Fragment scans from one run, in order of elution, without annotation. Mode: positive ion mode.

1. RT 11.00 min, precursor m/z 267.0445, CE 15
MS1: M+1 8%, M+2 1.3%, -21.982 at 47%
{"mz": [104.992, 105.997, 107.006, 116.995, 118.065, 119.004, 119.009, 123.096, 123.945, 129.005, 131.981, 133.024, 143.007, 144.929, 144.985, 147.003, 147.007, 156.073, 162.057, 166.182, 167.194, 168.792, 173.904, 181.104, 186.909, 188.865, 190.035, 190.147, 193.215, 200.916, 211.929, 227.055, 227.095, 228.020, 232.062, 236.168],
 "RelativeIntensity": [100, 3, 5, 13, 2, 4, 9, 4, 2, 2, 10, 3, 3, 5, 4, 2, 4, 3, 4, 3, 3, 3, 3, 2, 5, 2, 2, 3, 2, 2, 3, 3, 3, 16, 2, 3]}

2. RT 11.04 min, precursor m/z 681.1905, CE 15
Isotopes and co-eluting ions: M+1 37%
{"mz": [104.992, 128.954, 129.959, 144.927, 186.912, 228.021, 234.922, 270.883, 274.908, 292.872, 316.924, 340.880, 341.017, 350.836, 352.886, 355.066, 356.853, 356.914, 376.846, 406.900, 434.884, 438.850, 438.908, 439.947, 524.839, 539.019, 599.113, 600.114, 600.729, 601.107, 601.122, 622.001, 644.975, 662.299, 674.458, 681.190],
 "RelativeIntensity": [3, 30, 1, 2, 1, 2, 1, 5, 5, 1, 1, 1, 4, 1, 3, 1, 1, 3, 1, 1, 2, 1, 1, 1, 1, 1, 29, 11, 1, 1, 1, 1, 1, 1, 1, 100]}

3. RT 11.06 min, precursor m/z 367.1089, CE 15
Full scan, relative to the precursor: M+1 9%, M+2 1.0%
{"mz": [103.987, 126.973, 128.953, 128.990, 154.970, 164.920, 177.011, 198.992, 203.048, 203.054, 204.057, 204.910, 204.915, 205.056, 205.066, 225.894, 228.023, 241.151, 241.158, 305.084, 306.087, 307.090, 348.099, 349.095, 350.106, 365.106, 367.108],
 "RelativeIntensity": [2, 2, 4, 2, 4, 56, 2, 3, 3, 6, 9, 3, 7, 2, 2, 2, 4, 5, 3, 5, 16, 21, 7, 1, 2, 2, 100]}

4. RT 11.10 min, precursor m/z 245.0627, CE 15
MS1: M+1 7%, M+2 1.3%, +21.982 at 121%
{"mz": [108.044, 112.076, 112.081, 140.072, 164.921, 164.942, 165.039, 165.069, 186.078, 187.149, 193.121, 202.155, 207.032, 245.065],
 "RelativeIntensity": [3, 3, 3, 10, 100, 4, 4, 4, 7, 4, 5, 7, 3, 11]}

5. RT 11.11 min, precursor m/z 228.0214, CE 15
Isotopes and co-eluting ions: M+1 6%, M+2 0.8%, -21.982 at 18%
{"mz": [212.103, 228.023],
 "RelativeIntensity": [41, 100]}

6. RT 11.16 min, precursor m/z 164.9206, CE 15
{"mz": [100.828, 110.952, 122.075],
 "RelativeIntensity": [74, 45, 100]}

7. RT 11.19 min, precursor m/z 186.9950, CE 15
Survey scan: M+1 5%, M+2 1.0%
{"mz": [101.080, 127.031],
 "RelativeIntensity": [93, 100]}

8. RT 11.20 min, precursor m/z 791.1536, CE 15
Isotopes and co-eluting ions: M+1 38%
{"mz": [128.954, 144.928, 178.944, 207.062, 380.874, 462.880, 544.878, 546.824, 546.838, 610.764, 652.797, 708.755, 708.767, 791.154],
 "RelativeIntensity": [4, 1, 1, 1, 1, 1, 1, 1, 1, 1, 1, 1, 1, 100]}

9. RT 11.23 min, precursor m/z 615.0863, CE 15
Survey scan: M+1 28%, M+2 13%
{"mz": [115.089, 128.954, 144.927, 146.015, 159.031, 164.931, 178.946, 186.909, 192.062, 271.025, 290.884, 292.874, 313.088, 347.096, 347.105, 348.948, 366.917, 370.109, 396.884, 398.841, 441.750, 448.956, 479.131, 479.141, 479.193, 480.143, 481.157, 482.051, 488.951, 488.966, 496.833, 532.223, 536.834, 536.850, 594.777, 606.226],
 "RelativeIntensity": [6, 100, 25, 5, 10, 7, 31, 12, 6, 10, 6, 19, 8, 10, 6, 6, 6, 6, 5, 6, 6, 12, 54, 20, 7, 5, 6, 10, 9, 10, 20, 6, 26, 6, 7, 8]}

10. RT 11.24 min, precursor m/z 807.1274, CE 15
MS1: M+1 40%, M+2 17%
{"mz": [128.952, 144.927, 149.027, 186.910, 237.075, 301.143, 316.921, 340.883, 496.830, 511.192, 562.868, 562.920, 590.501, 602.790, 610.754, 633.316, 642.797, 644.859, 664.134, 669.967, 702.988, 725.215, 740.356, 748.764, 750.372, 755.711, 759.804, 763.624, 766.033, 771.273, 778.357, 786.392, 794.742, 797.880, 800.331, 807.127],
 "RelativeIntensity": [19, 3, 3, 3, 5, 5, 14, 5, 3, 3, 2, 2, 2, 3, 2, 4, 4, 3, 2, 2, 2, 4, 2, 3, 3, 3, 3, 2, 3, 3, 4, 3, 3, 3, 3, 100]}

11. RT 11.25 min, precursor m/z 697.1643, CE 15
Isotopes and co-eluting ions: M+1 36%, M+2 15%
{"mz": [128.954, 141.065, 144.927, 177.024, 178.944, 202.014, 229.926, 231.031, 328.036, 340.880, 352.029, 357.034, 375.463, 381.897, 390.877, 472.875, 478.229, 488.957, 536.009, 536.828, 552.802, 552.812, 599.108, 603.308, 616.740, 627.762, 636.889, 639.099, 643.990, 644.823, 658.770, 658.783, 671.595, 674.237, 697.159, 697.174],
 "RelativeIntensity": [100, 7, 13, 6, 16, 7, 7, 7, 6, 6, 10, 6, 6, 9, 9, 7, 9, 13, 7, 6, 11, 9, 7, 8, 7, 10, 7, 13, 11, 7, 16, 19, 6, 7, 24, 53]}

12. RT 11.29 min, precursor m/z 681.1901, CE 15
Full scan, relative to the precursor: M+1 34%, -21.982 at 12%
{"mz": [104.994, 128.952, 128.957, 147.064, 164.930, 186.912, 200.934, 207.030, 207.036, 221.085, 232.956, 250.087, 266.999, 281.051, 338.006, 341.016, 359.023, 370.049, 372.014, 429.089, 518.004, 539.982, 599.112, 600.108, 600.121, 601.116, 681.190],
 "RelativeIntensity": [1, 1, 1, 1, 2, 4, 1, 1, 1, 1, 1, 1, 1, 1, 1, 4, 1, 1, 1, 1, 1, 1, 15, 2, 3, 1, 100]}

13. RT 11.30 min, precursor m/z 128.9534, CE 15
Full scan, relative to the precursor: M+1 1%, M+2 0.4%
{"mz": [102.242, 107.932, 128.956],
 "RelativeIntensity": [100, 61, 61]}

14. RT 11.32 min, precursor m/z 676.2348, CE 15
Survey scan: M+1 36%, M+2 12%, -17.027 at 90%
{"mz": [107.086, 109.101, 121.029, 128.955, 149.024, 150.027, 164.929, 177.054, 193.049, 194.051, 202.885, 256.981, 257.116, 301.141, 301.147, 302.150, 313.072, 341.064, 342.066, 342.072, 369.004, 369.011, 385.093, 386.092, 414.006, 414.016, 429.993, 493.185, 533.102, 533.112, 534.115, 641.196, 659.208, 660.204, 660.221, 661.221],
 "RelativeIntensity": [4, 15, 15, 6, 100, 8, 4, 5, 64, 7, 5, 5, 10, 20, 14, 7, 7, 38, 10, 4, 4, 4, 43, 7, 4, 6, 7, 7, 19, 7, 7, 12, 88, 19, 12, 7]}

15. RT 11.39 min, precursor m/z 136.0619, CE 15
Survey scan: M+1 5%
{"mz": [109.050, 119.033, 119.037, 120.032, 136.061],
 "RelativeIntensity": [8, 23, 43, 38, 100]}

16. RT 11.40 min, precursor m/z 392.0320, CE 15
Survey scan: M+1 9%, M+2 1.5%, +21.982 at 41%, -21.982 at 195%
{"mz": [119.988, 124.937, 127.030, 127.035, 128.954, 142.948, 145.064, 148.938, 148.964, 156.978, 160.994, 165.989, 170.994, 180.025, 180.029, 186.100, 186.912, 186.984, 186.994, 238.962, 238.971, 247.970, 256.974, 256.982, 272.076, 290.086, 291.092, 304.848, 305.988, 305.997, 310.091, 330.113, 374.022, 375.027, 380.153, 392.031],
 "RelativeIntensity": [2, 67, 5, 2, 3, 20, 2, 2, 2, 2, 3, 3, 3, 14, 4, 3, 2, 2, 3, 2, 2, 2, 3, 4, 3, 31, 5, 2, 2, 3, 2, 2, 100, 6, 2, 36]}

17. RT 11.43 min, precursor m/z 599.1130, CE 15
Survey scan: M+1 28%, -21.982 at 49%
{"mz": [110.069, 116.091, 124.937, 126.052, 136.062, 163.040, 164.931, 185.061, 193.106, 207.065, 211.141, 232.958, 261.046, 263.156, 288.861, 300.915, 318.935, 332.152, 334.902, 348.072, 370.194, 374.028, 381.846, 400.230, 402.104, 404.199, 408.006, 471.056, 476.758, 521.244, 531.933, 542.762, 564.136, 569.915, 581.144, 599.114],
 "RelativeIntensity": [1, 1, 1, 1, 14, 1, 2, 1, 1, 1, 1, 2, 1, 1, 1, 1, 1, 1, 2, 1, 1, 1, 1, 1, 1, 1, 5, 1, 1, 1, 1, 1, 1, 1, 1, 100]}

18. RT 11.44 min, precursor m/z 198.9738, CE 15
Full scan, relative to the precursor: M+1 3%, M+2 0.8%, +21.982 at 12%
{"mz": [108.084, 129.046, 130.067, 140.940, 141.065, 143.144, 152.109, 160.036, 172.099, 181.059, 184.099, 198.972, 198.977],
 "RelativeIntensity": [74, 50, 21, 24, 59, 39, 23, 29, 35, 23, 26, 26, 100]}

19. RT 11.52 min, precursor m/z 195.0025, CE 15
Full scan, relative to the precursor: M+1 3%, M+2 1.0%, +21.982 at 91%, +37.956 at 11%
{"mz": [107.047, 107.088, 111.070, 121.072, 126.106, 135.044, 135.092, 139.122, 150.030, 151.029, 152.102, 164.108, 169.070, 179.154, 180.100],
 "RelativeIntensity": [40, 29, 40, 100, 40, 35, 33, 55, 65, 81, 73, 37, 40, 40, 29]}

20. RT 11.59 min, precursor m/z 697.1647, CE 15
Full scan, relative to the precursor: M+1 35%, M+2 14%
{"mz": [128.954, 136.062, 149.023, 171.038, 215.027, 237.076, 250.088, 310.050, 325.885, 334.133, 348.071, 353.078, 353.091, 382.919, 388.334, 396.387, 435.130, 454.188, 454.888, 485.796, 487.561, 533.762, 555.787, 597.338, 600.239, 601.267, 634.325, 640.099, 655.056, 674.328, 674.924, 678.875, 690.700, 692.346, 695.201, 697.166],
 "RelativeIntensity": [7, 8, 7, 3, 7, 5, 4, 4, 3, 3, 6, 4, 5, 4, 3, 5, 4, 4, 4, 4, 4, 7, 4, 5, 4, 4, 4, 5, 3, 5, 4, 3, 4, 6, 3, 100]}

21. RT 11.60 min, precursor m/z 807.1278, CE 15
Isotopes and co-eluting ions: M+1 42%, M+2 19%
{"mz": [129.100, 164.932, 184.074, 193.043, 215.032, 235.114, 250.093, 263.708, 286.992, 288.853, 301.143, 363.164, 381.116, 385.089, 425.188, 461.065, 476.206, 499.247, 511.199, 552.224, 607.841, 644.354, 654.136, 667.354, 705.340, 715.662, 735.792, 736.292, 750.293, 752.899, 756.332, 756.372, 764.404, 768.049, 770.402, 807.128],
 "RelativeIntensity": [3, 4, 3, 2, 3, 2, 2, 2, 2, 3, 2, 2, 2, 3, 2, 2, 2, 2, 3, 2, 2, 2, 2, 2, 3, 2, 5, 2, 2, 3, 2, 2, 2, 4, 3, 100]}

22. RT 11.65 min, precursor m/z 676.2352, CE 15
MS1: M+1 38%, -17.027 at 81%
{"mz": [109.102, 121.029, 122.032, 139.037, 149.023, 150.025, 151.027, 164.931, 193.049, 194.053, 257.116, 297.039, 301.142, 302.147, 325.068, 341.064, 342.066, 342.074, 385.089, 386.087, 386.097, 387.089, 449.156, 493.177, 493.187, 494.182, 533.105, 534.109, 640.324, 641.198, 642.202, 646.816, 659.210, 660.211, 661.214, 662.221],
 "RelativeIntensity": [10, 19, 3, 3, 100, 7, 2, 2, 86, 7, 15, 3, 31, 7, 3, 31, 5, 3, 37, 6, 12, 3, 2, 6, 4, 3, 16, 8, 2, 15, 6, 2, 98, 43, 9, 2]}

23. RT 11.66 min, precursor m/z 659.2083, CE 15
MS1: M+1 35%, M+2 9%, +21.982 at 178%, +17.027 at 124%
{"mz": [109.101, 121.029, 122.033, 136.063, 142.945, 142.950, 149.023, 150.026, 177.053, 193.049, 194.046, 194.051, 237.075, 239.107, 256.981, 257.114, 274.992, 283.149, 301.140, 313.069, 341.064, 342.069, 385.087, 385.095, 386.090, 429.050, 429.114, 429.122, 467.161, 467.176, 493.190, 494.181, 533.099, 642.203, 659.205, 659.218],
 "RelativeIntensity": [8, 17, 3, 2, 2, 3, 100, 11, 3, 63, 2, 5, 34, 2, 10, 9, 3, 2, 8, 3, 33, 3, 16, 10, 4, 2, 3, 2, 2, 2, 3, 2, 9, 2, 45, 20]}

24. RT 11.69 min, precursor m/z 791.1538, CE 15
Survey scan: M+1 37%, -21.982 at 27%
{"mz": [127.032, 149.019, 164.930, 186.101, 186.108, 198.973, 207.063, 250.094, 256.977, 272.949, 272.956, 274.985, 274.992, 290.962, 304.186, 336.227, 376.938, 392.348, 410.917, 414.898, 521.199, 524.951, 526.992, 542.962, 582.289, 653.796, 692.763, 717.600, 717.664, 760.775, 784.360, 791.154],
 "RelativeIntensity": [1, 1, 1, 1, 2, 1, 2, 1, 1, 1, 1, 1, 1, 1, 1, 1, 1, 1, 1, 1, 1, 1, 1, 1, 1, 1, 1, 1, 1, 1, 1, 100]}

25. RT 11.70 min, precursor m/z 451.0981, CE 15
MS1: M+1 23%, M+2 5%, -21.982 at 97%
{"mz": [100.112, 111.066, 111.074, 116.995, 126.021, 129.100, 138.019, 148.938, 158.005, 164.932, 166.077, 180.906, 183.072, 186.913, 186.917, 196.058, 200.931, 201.061, 202.881, 223.069, 224.106, 233.090, 250.159, 251.032, 270.064, 292.148, 304.836, 306.085, 312.009, 320.932, 322.954, 335.088, 342.066, 355.126, 399.769, 451.097],
 "RelativeIntensity": [6, 5, 4, 6, 7, 5, 6, 4, 4, 9, 4, 6, 5, 4, 5, 4, 5, 5, 7, 7, 4, 4, 4, 6, 5, 6, 5, 12, 6, 6, 5, 7, 8, 4, 4, 100]}

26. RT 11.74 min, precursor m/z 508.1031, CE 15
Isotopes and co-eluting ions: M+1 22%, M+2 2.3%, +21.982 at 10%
{"mz": [119.037, 130.051, 136.062, 137.066, 142.086, 149.025, 177.029, 193.049, 200.932, 216.987, 231.045, 250.093, 278.071, 285.072, 293.095, 296.087, 296.955, 305.082, 315.079, 316.080, 347.080, 348.072, 357.066, 379.048, 379.058, 385.093, 403.071, 413.055, 437.150, 438.149, 450.021, 459.121, 459.137, 476.117, 486.108, 508.103],
 "RelativeIntensity": [5, 2, 100, 5, 4, 12, 2, 13, 13, 7, 2, 6, 3, 2, 6, 3, 4, 4, 8, 3, 3, 7, 4, 3, 2, 4, 2, 4, 16, 3, 3, 2, 8, 2, 4, 3]}

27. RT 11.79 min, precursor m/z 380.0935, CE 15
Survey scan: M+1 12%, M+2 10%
{"mz": [104.009, 104.993, 108.045, 120.005, 145.035, 149.022, 153.069, 164.931, 174.015, 174.995, 180.905, 183.077, 189.025, 191.037, 191.122, 199.043, 217.054, 217.063, 225.021, 227.035, 241.749, 243.033, 245.049, 250.118, 260.053, 273.041, 273.050, 280.967, 283.029, 300.057, 301.034, 301.042, 311.138, 318.065, 318.073, 380.098],
 "RelativeIntensity": [6, 5, 4, 7, 16, 5, 9, 12, 39, 7, 6, 4, 100, 6, 5, 16, 42, 8, 6, 4, 5, 18, 18, 6, 14, 9, 9, 5, 6, 25, 12, 14, 6, 43, 9, 6]}

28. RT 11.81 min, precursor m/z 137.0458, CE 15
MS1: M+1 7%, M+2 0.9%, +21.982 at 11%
{"mz": [110.040, 119.035, 120.031, 137.044, 137.049],
 "RelativeIntensity": [14, 100, 5, 76, 40]}

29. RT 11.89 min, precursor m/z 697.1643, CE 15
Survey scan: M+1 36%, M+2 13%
{"mz": [102.056, 110.072, 130.048, 136.061, 142.086, 143.043, 155.046, 171.080, 184.095, 199.070, 227.140, 231.044, 235.018, 245.095, 250.095, 259.112, 261.129, 292.091, 293.092, 321.155, 325.067, 325.075, 336.945, 469.125, 470.123, 470.132, 471.125, 581.153, 598.157, 598.171, 599.159, 599.172, 600.165, 647.284, 666.811, 681.352],
 "RelativeIntensity": [9, 15, 16, 14, 11, 9, 12, 10, 20, 14, 13, 14, 10, 24, 9, 12, 17, 50, 22, 9, 25, 12, 10, 100, 34, 15, 28, 13, 22, 22, 26, 19, 16, 10, 10, 17]}

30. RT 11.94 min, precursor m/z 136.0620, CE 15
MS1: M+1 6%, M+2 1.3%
{"mz": [119.036, 119.160, 121.088, 131.983, 136.058],
 "RelativeIntensity": [100, 13, 10, 21, 16]}

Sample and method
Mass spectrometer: Waters SYNAPT G2-S
